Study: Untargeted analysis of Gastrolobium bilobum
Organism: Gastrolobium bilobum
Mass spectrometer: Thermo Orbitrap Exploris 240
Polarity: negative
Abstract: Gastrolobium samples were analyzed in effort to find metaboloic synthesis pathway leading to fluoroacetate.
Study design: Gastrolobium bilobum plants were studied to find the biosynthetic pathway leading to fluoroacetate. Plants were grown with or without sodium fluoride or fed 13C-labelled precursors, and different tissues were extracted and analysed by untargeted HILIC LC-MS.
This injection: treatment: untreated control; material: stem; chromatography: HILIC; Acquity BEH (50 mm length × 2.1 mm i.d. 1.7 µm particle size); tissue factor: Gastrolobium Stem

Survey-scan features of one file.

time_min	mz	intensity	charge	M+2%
2.23	173.9262	6.0e4	-	-
2.24	343.1248	6.5e4	-	-
2.24	229.0090	7.6e4	-	-
2.24	260.9161	6.0e4	-	-
2.24	254.9266	7.1e4	-	-
2.24	96.9695	4.0e5	-	-
2.24	323.0287	6.3e4	-	-
2.25	332.8693	4.9e4	-	-
2.25	403.0468	4.8e4	-	-
2.25	355.0459	3.4e5	1	-
2.25	248.9219	1.4e5	-	-
2.25	335.0598	1.4e5	-	-
2.25	330.0678	1.3e5	-	-
2.25	387.0313	1.2e5	-	-
2.25	189.9403	8.2e4	-	-
2.25	357.1038	6.8e4	-	-
2.25	189.9457	4.5e4	-	-
2.25	366.9972	4.5e4	-	-
2.25	325.0777	5.0e5	-	-
2.25	365.0490	4.9e5	-	-
2.25	390.8705	3.4e5	1	11
2.25	459.1354	2.1e5	-	-
2.25	306.0765	1.3e5	-	-
2.25	175.9418	8.2e4	-	-
2.25	193.0353	5.4e4	-	-
2.25	273.9423	1.8e5	-	-
2.25	227.9368	1.6e5	-	-
2.25	249.9423	1.3e5	-	-
2.25	401.0935	1.0e5	-	-
2.25	267.9528	9.0e4	-	-
2.25	157.9314	7.9e4	-	-
2.25	111.0087	6.5e4	-	-
2.25	485.0081	6.0e4	-	-
2.26	233.9298	4.1e5	-	-
2.26	188.9416	1.8e5	-	-
2.26	147.0299	1.6e5	-	-
2.26	185.9473	1.0e5	-	-
2.26	203.9367	9.4e4	-	-
2.26	311.0149	9.1e4	-	-
2.26	143.9520	7.2e4	-	-
2.26	305.8850	6.9e4	-	-
2.26	129.0193	4.6e4	-	-
2.26	68.9959	1.2e5	-	-
2.26	255.0551	1.0e5	-	-
2.26	326.0812	9.9e4	-	-
2.26	408.8808	6.6e4	-	-
2.26	264.8820	5.5e4	-	-
2.26	388.8758	4.9e4	-	-
2.26	93.0079	4.8e5	-	-
2.26	164.9570	2.0e5	-	-
2.26	115.0037	1.3e5	-	-
2.26	218.9652	9.9e4	-	-
2.26	227.0607	7.2e4	-	-
2.26	401.1302	7.2e4	-	-
2.26	296.9815	5.1e5	-	-
2.26	216.9284	2.9e5	-	-
2.26	362.8753	1.8e5	1	-
2.26	336.8874	1.4e5	-	-
2.26	284.9157	1.4e5	-	-
2.26	346.9783	1.3e5	-	-
2.26	332.9856	1.1e5	-	-
2.26	186.9342	8.8e4	-	-
2.26	198.9178	7.0e4	-	-
2.27	168.9813	5.0e5	-	-
2.27	136.8630	3.8e5	-	-
2.27	317.0102	3.2e5	-	-
2.27	434.8645	1.2e5	-	-
2.27	283.9029	9.2e4	-	-
2.27	481.0966	8.1e4	-	-
2.27	277.0330	6.1e4	-	-
2.27	335.0384	6.1e4	-	-
2.27	466.8002	5.7e4	-	-
2.27	564.7786	5.6e4	-	-
2.27	316.8532	5.1e4	-	-
2.27	314.9055	4.8e5	-	-
2.27	260.9593	4.7e5	-	-
2.27	159.9652	1.6e5	-	-
2.27	166.9751	1.5e5	-	-
2.27	263.0173	1.3e5	-	-
2.27	460.9464	1.3e5	-	-
2.27	224.8035	1.1e5	-	-
2.27	192.0231	1.1e5	-	-
2.27	532.8410	1.0e5	-	-
2.27	207.0146	6.0e4	-	-
2.27	387.0100	1.9e5	-	-
2.27	387.8461	1.7e5	-	-
2.27	78.9590	3.1e5	-	-
2.28	227.0547	7.7e4	-	-
2.28	80.0016	6.7e4	-	-
2.28	488.8773	4.9e5	-	-
2.28	178.9402	9.3e4	-	-
2.28	684.8312	6.5e4	-	-
2.28	196.8948	4.1e5	-	-
2.28	98.9738	1.4e5	-	-
2.28	197.8950	4.6e4	-	-
2.28	586.8541	1.7e5	-	-
2.28	158.9254	1.4e5	-	-
2.28	132.0302	9.1e4	-	-
2.29	414.8461	5.5e4	-	-
2.29	93.0079	4.3e5	-	-
